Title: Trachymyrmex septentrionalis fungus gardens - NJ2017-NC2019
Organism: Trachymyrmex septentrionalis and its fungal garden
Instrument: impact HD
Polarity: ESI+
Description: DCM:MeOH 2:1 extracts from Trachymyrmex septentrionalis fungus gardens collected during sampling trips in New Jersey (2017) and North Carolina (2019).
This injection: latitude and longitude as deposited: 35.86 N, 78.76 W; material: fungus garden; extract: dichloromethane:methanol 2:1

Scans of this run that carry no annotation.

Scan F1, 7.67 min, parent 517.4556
100.078	3
123.084	2
133.076	2
152.991	4
483.373	5
484.373	3
514.392	6
515.355	4
515.428	13
517.457	100

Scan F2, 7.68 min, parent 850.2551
223.047	22
284.998	20
299.050	47
355.060	100
356.059	29
357.057	24
359.018	38
371.093	50
373.091	19
429.082	19

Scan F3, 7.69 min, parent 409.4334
81.033	26
83.048	29
95.051	58
97.067	38
109.070	44
111.085	25
121.071	22
135.089	26
137.105	100
149.105	35

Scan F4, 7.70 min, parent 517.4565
109.069	2
123.050	1
152.992	3
482.365	3
483.375	16
484.382	5
514.389	2
514.492	1
515.404	31
517.456	100

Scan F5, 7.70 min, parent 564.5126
121.034	20
122.039	2
142.132	3
282.263	3
313.259	2
561.413	2
561.450	3
561.479	2
562.447	2
564.512	100

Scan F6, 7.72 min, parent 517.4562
95.051	1
100.077	2
152.992	5
482.366	2
483.377	31
484.381	8
485.384	1
514.394	2
515.404	52
517.456	100

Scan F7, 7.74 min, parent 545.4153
191.083	100
192.085	11
223.111	4
267.101	5
528.414	5
542.537	3
543.320	3
543.431	4
543.466	4
545.413	19

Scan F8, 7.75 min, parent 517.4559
109.069	1
121.067	1
123.087	2
152.991	10
483.377	65
484.383	17
485.382	3
501.384	1
515.404	97
517.455	100

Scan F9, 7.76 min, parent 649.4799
204.092	5
468.352	10
469.356	4
495.265	11
551.329	7
607.390	5
646.542	4
647.467	7
647.558	6
649.480	100

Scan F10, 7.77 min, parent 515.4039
152.993	2
256.247	3
283.251	3
483.377	58
484.380	19
485.382	3
512.500	2
513.420	1
513.504	1
515.404	100

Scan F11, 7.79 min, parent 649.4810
204.093	4
439.199	4
468.354	13
495.262	16
496.258	5
551.328	12
607.382	4
608.399	4
647.491	7
649.480	100

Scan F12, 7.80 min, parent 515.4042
152.992	1
256.247	3
283.248	3
483.376	66
484.381	23
485.385	4
512.499	1
513.420	2
513.506	1
515.404	100

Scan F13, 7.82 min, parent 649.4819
439.198	7
468.353	9
495.266	23
551.329	11
607.389	11
608.417	25
609.422	11
647.473	13
647.548	8
649.482	100

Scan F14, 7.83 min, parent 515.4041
152.992	6
256.246	6
257.252	2
283.251	4
483.376	57
484.383	17
485.383	4
512.500	4
513.417	2
515.404	100

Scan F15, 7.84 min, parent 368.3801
102.060	5
251.106	6
284.278	10
366.210	4
366.360	7
368.378	100

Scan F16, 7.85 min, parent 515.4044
256.249	3
257.253	2
283.249	4
284.253	1
483.377	61
484.381	20
485.386	3
512.493	2
513.421	2
515.404	100

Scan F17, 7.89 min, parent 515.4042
256.247	8
283.251	7
284.257	2
483.376	70
484.382	20
485.384	3
512.501	4
513.420	2
513.511	3
515.404	100

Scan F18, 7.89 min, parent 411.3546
81.033	15
95.052	39
109.069	15
119.055	12
135.090	15
137.106	21
147.090	13
149.109	13
163.124	15
411.357	100

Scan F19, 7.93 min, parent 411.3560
81.034	10
95.052	23
107.053	12
135.089	14
137.106	15
161.071	11
163.124	10
175.087	15
177.142	13
411.354	100

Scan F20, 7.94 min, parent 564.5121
109.067	1
133.070	1
142.131	2
282.265	1
422.371	1
561.400	1
561.446	1
561.484	1
562.484	1
564.512	100

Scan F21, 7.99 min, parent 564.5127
95.052	1
109.068	1
142.131	3
224.179	1
311.283	1
536.517	1
561.381	1
561.489	1
562.497	1
564.512	100

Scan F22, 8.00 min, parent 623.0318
393.962	18
413.971	10
415.964	9
455.981	15
475.989	16
477.985	32
540.003	82
541.005	10
558.014	30
623.030	100

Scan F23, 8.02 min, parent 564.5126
121.071	1
142.131	2
168.151	1
284.281	1
422.369	1
561.395	1
561.486	1
562.453	1
562.508	1
564.512	100

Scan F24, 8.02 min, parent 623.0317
331.943	10
393.962	20
413.970	9
415.966	11
455.984	14
475.990	19
477.985	34
540.003	77
558.014	25
623.031	100

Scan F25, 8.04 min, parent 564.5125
121.071	1
123.087	1
142.132	3
161.105	1
196.149	1
282.262	1
284.282	1
536.515	1
562.493	1
564.512	100

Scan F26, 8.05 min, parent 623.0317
331.943	12
393.963	16
413.971	12
415.968	12
455.983	14
475.989	20
477.985	26
540.004	88
558.016	24
623.031	100

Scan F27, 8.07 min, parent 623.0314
331.942	14
393.963	17
413.969	16
415.968	12
455.982	16
475.990	22
477.985	36
540.004	91
558.013	28
623.031	100

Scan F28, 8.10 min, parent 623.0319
331.942	10
393.963	20
413.971	11
415.967	11
455.981	15
475.989	20
477.985	31
540.005	81
558.015	32
623.032	100

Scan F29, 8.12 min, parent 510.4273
109.069	2
256.248	18
283.246	7
311.280	3
478.399	18
479.397	3
493.513	2
508.254	3
508.579	2
510.426	100

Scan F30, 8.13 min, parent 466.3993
81.033	2
98.026	2
121.073	3
137.107	2
171.118	3
175.123	3
230.232	2
463.399	2
464.426	4
466.401	100

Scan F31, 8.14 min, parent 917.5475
506.230	18
533.213	16
534.226	52
589.242	30
620.266	50
621.265	22
899.542	19
900.539	24
901.550	20
917.547	100

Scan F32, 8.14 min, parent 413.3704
97.031	7
109.034	18
119.056	10
147.088	8
175.087	9
368.377	6
410.428	100
411.356	6
411.434	64
413.375	11

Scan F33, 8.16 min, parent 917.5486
529.221	20
533.216	26
534.224	54
589.240	56
590.247	28
593.279	18
620.262	60
621.268	17
900.543	36
917.550	100

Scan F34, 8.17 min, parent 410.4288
95.053	3
97.032	3
107.053	2
123.014	2
147.091	4
175.090	3
350.157	2
368.378	10
408.355	3
410.429	100

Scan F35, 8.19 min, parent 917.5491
529.225	25
534.221	62
589.245	89
590.246	44
591.253	22
620.264	44
675.281	24
899.541	24
900.543	20
917.546	100

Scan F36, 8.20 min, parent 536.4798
208.185	7
256.250	11
264.253	3
282.266	4
284.275	6
311.280	6
478.503	6
533.470	3
534.490	3
536.480	100

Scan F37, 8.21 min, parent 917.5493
529.215	35
534.219	43
589.244	92
590.250	35
620.262	45
621.264	19
675.284	34
899.541	21
900.538	25
917.548	100

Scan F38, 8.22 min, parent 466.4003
107.052	3
109.069	3
126.058	4
212.215	4
230.232	7
237.096	4
450.460	4
463.290	3
463.381	3
466.399	100

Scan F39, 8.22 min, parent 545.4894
152.993	9
237.094	3
528.413	5
528.467	3
542.458	7
542.569	3
543.404	3
543.468	14
545.488	100

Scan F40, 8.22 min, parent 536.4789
121.070	4
208.187	3
256.246	7
264.253	7
311.284	5
478.497	5
520.546	3
533.368	3
534.448	5
536.482	100

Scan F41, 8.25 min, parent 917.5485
529.223	22
589.245	100
590.242	40
591.262	18
607.258	11
675.283	31
676.283	19
677.294	14
913.752	17
917.550	38

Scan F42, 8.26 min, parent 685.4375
685.437	100

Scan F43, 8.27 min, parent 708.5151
439.201	18
495.263	83
496.265	26
551.328	93
552.332	41
607.391	100
608.395	44
663.456	68
664.460	39
665.457	9

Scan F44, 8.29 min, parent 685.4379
685.438	100

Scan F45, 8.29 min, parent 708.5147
439.199	16
495.263	83
496.266	26
551.327	100
552.331	40
607.391	93
608.395	40
609.399	9
663.456	74
664.458	34

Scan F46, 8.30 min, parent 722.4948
495.262	16
496.267	5
551.327	17
552.330	7
607.391	15
608.393	6
663.454	10
664.459	5
685.437	100
686.441	29

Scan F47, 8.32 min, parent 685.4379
685.438	100

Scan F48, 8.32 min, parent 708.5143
439.199	19
495.263	90
496.267	32
551.327	96
552.331	41
607.392	100
608.395	44
609.398	11
663.455	75
664.458	36

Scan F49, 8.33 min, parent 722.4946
495.263	18
496.266	6
551.327	20
552.331	7
607.391	17
608.394	8
663.455	10
664.460	5
685.438	100
686.441	29

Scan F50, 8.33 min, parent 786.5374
124.057	100
125.058	8
495.263	22
496.267	7
551.328	27
552.331	10
607.390	30
608.395	11
663.454	22
664.459	10

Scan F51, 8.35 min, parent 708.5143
439.198	15
495.263	87
496.266	28
551.327	100
552.330	36
607.391	85
608.395	38
609.396	8
663.455	64
664.459	31

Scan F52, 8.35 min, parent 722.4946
495.263	19
496.266	7
551.327	22
552.330	8
607.391	18
608.395	8
663.455	11
664.458	5
685.438	100
686.441	30

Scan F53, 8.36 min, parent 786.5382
124.057	100
125.058	9
495.262	23
496.265	8
551.328	29
552.331	12
607.391	32
608.395	11
663.454	23
664.460	12

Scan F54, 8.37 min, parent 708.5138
439.197	17
495.262	85
496.266	28
551.326	100
552.330	37
607.390	93
608.394	39
663.454	67
664.456	32
665.461	9

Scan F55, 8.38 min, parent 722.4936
495.262	19
496.266	6
551.327	23
552.330	8
607.391	20
608.394	8
663.455	13
664.458	6
685.437	100
686.441	29

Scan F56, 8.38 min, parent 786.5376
124.057	100
125.058	8
495.263	22
496.268	7
551.327	30
552.332	12
607.389	32
608.393	14
663.455	25
664.456	12

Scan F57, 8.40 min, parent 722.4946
495.262	25
496.266	9
551.327	26
552.330	9
607.391	21
608.394	9
663.454	13
664.457	7
685.437	100
686.441	30

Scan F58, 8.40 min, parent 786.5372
124.057	100
125.057	11
495.263	27
496.266	9
551.327	34
552.331	12
607.390	39
608.394	16
663.454	28
664.457	16

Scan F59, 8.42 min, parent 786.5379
124.057	100
125.059	9
495.263	28
496.265	10
551.328	38
552.331	14
607.391	35
608.394	13
663.455	27
664.457	12

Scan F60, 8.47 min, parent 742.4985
80.012	26
83.024	20
495.265	29
496.263	12
551.326	34
552.329	19
607.393	34
663.454	29
685.434	100
686.440	33
